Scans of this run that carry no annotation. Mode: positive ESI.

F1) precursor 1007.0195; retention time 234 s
1007.0206 <100> 585.3012 <10> 263.1376 <6>
323.1697 <4> 586.3070 <3> 226.1139 <2>
244.1281 <2> 268.1386 <2> 163.0374 <2>
932.9802 <1> 129.1013 <1> 876.4684 <1>
389.1791 <1> 126.0548 <1>

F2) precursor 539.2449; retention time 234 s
263.1372 <100> 249.1212 <24> 264.1407 <22>
120.0796 <13> 70.0640 <10> 231.1122 <8>
250.1268 <5> 537.2789 <5> 166.0853 <4>
110.0695 <4> 351.0855 <3> 204.0990 <3>
186.0918 <3> 277.1143 <3>

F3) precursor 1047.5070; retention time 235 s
244.1278 <100> 389.1807 <19> 147.0754 <13>
245.1295 <13> 355.1602 <11> 226.1178 <10>
632.2974 <8> 614.2911 <7> 227.1027 <6>
857.4064 <5> 261.1212 <5> 233.1281 <5>
390.1799 <5> 778.3773 <5>

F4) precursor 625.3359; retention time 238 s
622.0234 <100> 623.0258 <25> 540.0017 <13>
477.9872 <6> 558.0128 <5> 393.9672 <3>
475.9909 <3> 541.0040 <3> 455.9868 <3>
415.9709 <2> 413.9736 <2>

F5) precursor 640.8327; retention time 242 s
263.1372 <100> 323.1683 <25> 264.1408 <23>
136.0745 <18> 70.0639 <17> 212.1370 <15>
226.1207 <13> 585.2964 <13> 533.2964 <10>
233.1273 <10> 534.3077 <10> 120.0789 <9>
155.0790 <9> 505.3091 <8>

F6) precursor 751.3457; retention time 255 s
751.3459 <100> 247.1166 <3> 248.1214 <1>
449.1587 <1> 589.2917 <1> 85.0641 <1>
127.0381 <1> 229.1051 <1> 249.1217 <1>
649.2844 <1>

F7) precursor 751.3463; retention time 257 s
751.3469 <100> 247.1180 <3> 136.0746 <3>
159.0916 <2> 449.1647 <2> 155.0822 <2>
749.2823 <2> 748.3252 <2> 215.1384 <1>
431.1542 <1> 748.4111 <1> 749.2036 <1>
163.0396 <1> 267.1114 <1>

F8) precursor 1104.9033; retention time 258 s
376.1838 <100> 473.2383 <87> 570.2899 <68>
667.3373 <61> 861.4429 <61> 217.1365 <44>
279.1329 <38> 818.0888 <36> 474.2405 <35>
862.4418 <32> 129.1024 <25> 714.3774 <25>
377.1886 <22> 233.1309 <21>

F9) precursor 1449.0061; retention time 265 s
729.3880 <100> 730.3922 <40> 535.2844 <38>
632.3362 <26> 438.2334 <24> 614.3259 <16>
876.4543 <12> 536.2870 <12> 633.3388 <10>
731.3951 <10> 1259.3292 <7> 420.2226 <6>
1258.9971 <6> 439.2343 <6>

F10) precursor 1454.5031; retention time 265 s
729.3873 <100> 1454.5061 <79> 730.3912 <50>
535.2848 <40> 632.3383 <29> 438.2325 <27>
536.2879 <15> 731.3908 <14> 876.4576 <13>
633.3408 <12> 614.3257 <12> 439.2389 <9>
1259.6650 <7> 615.3281 <6>

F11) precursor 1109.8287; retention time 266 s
729.3893 <100> 535.2855 <63> 438.2324 <53>
1095.5548 <53> 614.3223 <48> 1096.5552 <44>
632.3347 <40> 730.3861 <32> 536.2908 <26>
116.0692 <26> 341.1788 <23> 548.7866 <22>
596.8122 <22> 195.1142 <19>

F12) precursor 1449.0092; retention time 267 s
729.3891 <100> 730.3923 <43> 535.2849 <41>
632.3363 <25> 438.2325 <24> 614.3265 <15>
536.2886 <12> 876.4553 <12> 633.3401 <9>
731.3962 <9> 1259.3300 <7> 341.1815 <7>
1258.9904 <6> 439.2364 <6>

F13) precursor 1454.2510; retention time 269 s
729.3881 <100> 1454.2712 <66> 730.3938 <53>
535.2869 <46> 632.3381 <32> 438.2327 <25>
614.3276 <19> 536.2892 <19> 731.3993 <14>
876.4516 <12> 633.3410 <11> 615.3372 <10>
341.1840 <9> 537.2932 <9>

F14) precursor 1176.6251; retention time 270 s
729.3901 <100> 535.2842 <74> 632.3372 <49>
730.3921 <45> 300.1167 <41> 438.2340 <41>
413.2023 <32> 614.3314 <26> 187.0721 <26>
514.2498 <23> 662.3664 <22> 195.1129 <21>
226.1161 <19> 323.1692 <17>

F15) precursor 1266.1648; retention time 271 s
729.3915 <100> 535.2856 <48> 438.2337 <42>
730.3930 <42> 696.3675 <40> 632.3379 <35>
614.3272 <26> 536.2866 <18> 697.3700 <18>
1024.5184 <16> 195.1128 <16> 1018.5316 <15>
633.3397 <13> 420.2248 <13>

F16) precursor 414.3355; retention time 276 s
414.3347 <100> 162.0941 <6> 412.2815 <6>
174.0959 <4> 151.0751 <4> 87.0439 <4>
163.0384 <4>

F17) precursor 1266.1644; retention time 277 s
729.3881 <100> 535.2843 <56> 730.3903 <48>
438.2321 <48> 696.3702 <41> 632.3366 <36>
614.3276 <31> 1024.5195 <24> 697.3722 <20>
195.1122 <20> 1018.5327 <18> 876.4554 <17>
536.2885 <16> 517.2706 <15>

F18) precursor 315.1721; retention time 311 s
167.1177 <100> 138.0799 <18> 315.1762 <11>
149.0613 <10> 168.1178 <8> 151.0871 <7>
111.0542 <7> 166.1101 <5> 271.1809 <5>
103.0555 <4> 169.1264 <3> 97.0693 <3>
105.0682 <3> 123.0420 <3>

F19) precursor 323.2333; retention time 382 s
209.1661 <100> 323.2333 <43> 210.1683 <12>
110.0697 <4>

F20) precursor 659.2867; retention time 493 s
659.2874 <100> 315.1933 <5>

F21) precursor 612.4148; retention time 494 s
612.4150 <100> 389.2493 <5>

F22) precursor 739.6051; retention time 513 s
381.2981 <100> 184.0737 <46> 382.3018 <25>
383.3037 <3> 185.0771 <3>

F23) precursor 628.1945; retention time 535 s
355.0707 <100> 223.0645 <46> 299.0626 <43>
285.0111 <38> 356.0717 <35> 357.0694 <22>
225.0444 <22> 371.1012 <20> 359.0289 <19>
267.0004 <18> 281.0513 <16> 341.0184 <13>
300.0621 <13> 224.0633 <12>

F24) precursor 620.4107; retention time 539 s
540.0057 <100> 477.9899 <34> 558.0161 <30>
475.9946 <21> 393.9715 <20> 455.9862 <17>
415.9753 <17> 413.9751 <15> 289.9432 <13>
331.9563 <12> 541.0090 <10> 457.9855 <9>
290.9292 <8> 620.4059 <6>

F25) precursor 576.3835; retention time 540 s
576.3859 <100> 478.3362 <12> 573.4875 <7>

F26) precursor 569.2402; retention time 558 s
164.9206 <100> 142.9389 <12> 566.6248 <11>
567.6278 <3> 166.9172 <3>

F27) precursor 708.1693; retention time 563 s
708.1693 <100> 357.0683 <11> 358.0702 <8>
184.0737 <8> 356.0692 <6> 355.0700 <5>
373.0988 <5> 223.0632 <4> 225.0609 <3>
287.0081 <3> 361.0243 <3> 285.0097 <3>
360.0308 <3> 302.0628 <3>

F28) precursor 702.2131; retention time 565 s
355.0714 <100> 223.0651 <45> 299.0611 <40>
356.0717 <36> 184.0738 <31> 371.1003 <24>
359.0294 <23> 285.0096 <21> 281.0527 <18>
341.0201 <16> 360.0286 <16> 297.0824 <13>
225.0451 <13> 357.0653 <13>

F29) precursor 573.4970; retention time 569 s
573.4979 <100> 184.8878 <5> 571.3103 <4>
571.4613 <4>

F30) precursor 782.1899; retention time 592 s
184.0738 <100> 782.1874 <11> 146.9821 <10>
599.5008 <6> 723.4908 <6> 577.5179 <4>
600.5027 <3> 185.0768 <3> 724.4983 <2>
355.0706 <2> 357.0684 <2>

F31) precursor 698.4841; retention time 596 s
522.5247 <100> 698.4844 <93> 540.5391 <31>
284.2979 <27> 523.5284 <18> 256.2630 <17>
302.3038 <13> 541.5364 <11> 266.2835 <9>
264.2715 <8> 267.2883 <6> 504.5139 <6>
80.9466 <5> 695.4444 <5>

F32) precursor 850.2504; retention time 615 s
355.0710 <100> 371.1024 <33> 356.0708 <33>
299.0634 <29> 359.0291 <26> 223.0644 <23>
429.0879 <21> 357.0696 <19> 281.0519 <17>
341.0183 <17> 285.0103 <16> 372.1021 <13>
445.1215 <11> 430.0912 <11>

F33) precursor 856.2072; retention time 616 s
856.2061 <100> 355.0716 <31> 357.0682 <30>
356.0719 <25> 358.0691 <17> 184.0738 <13>
373.1014 <13> 299.0627 <13> 431.0855 <13>
223.0658 <11> 300.0651 <11> 361.0302 <9>
359.0641 <8> 359.0291 <8>

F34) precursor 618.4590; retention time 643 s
560.5015 <100> 540.0047 <80> 477.9923 <33>
561.5051 <29> 455.9833 <22> 558.0163 <20>
475.9942 <16> 615.5845 <12> 393.9742 <12>
413.9791 <10> 541.0015 <10> 331.9546 <9>
415.9729 <8> 289.9460 <8>

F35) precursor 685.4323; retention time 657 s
685.4352 <100> 562.5141 <1>

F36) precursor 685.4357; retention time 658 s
685.4351 <100>

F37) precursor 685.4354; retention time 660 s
685.4357 <100>

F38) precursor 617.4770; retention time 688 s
559.5186 <100> 560.5206 <48> 540.0055 <13>
615.5770 <6> 615.5258 <5> 558.0189 <4>
561.5256 <4> 614.5526 <4> 477.9926 <4>
125.9896 <3> 413.9825 <3> 559.4143 <3>
80.9477 <2> 455.9921 <2>

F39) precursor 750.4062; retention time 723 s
709.3809 <100> 711.3804 <50> 710.3845 <49>
712.3832 <23> 713.3854 <3>

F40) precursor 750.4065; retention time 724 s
709.3806 <100> 711.3815 <55> 710.3844 <47>
712.3830 <20> 713.3881 <3> 693.3513 <2>

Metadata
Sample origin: Homo sapiens
Mass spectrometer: maXis
Material: saliva
Time: time point 4
Extract: methanol
Data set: SEED - Saliva Metabolomics
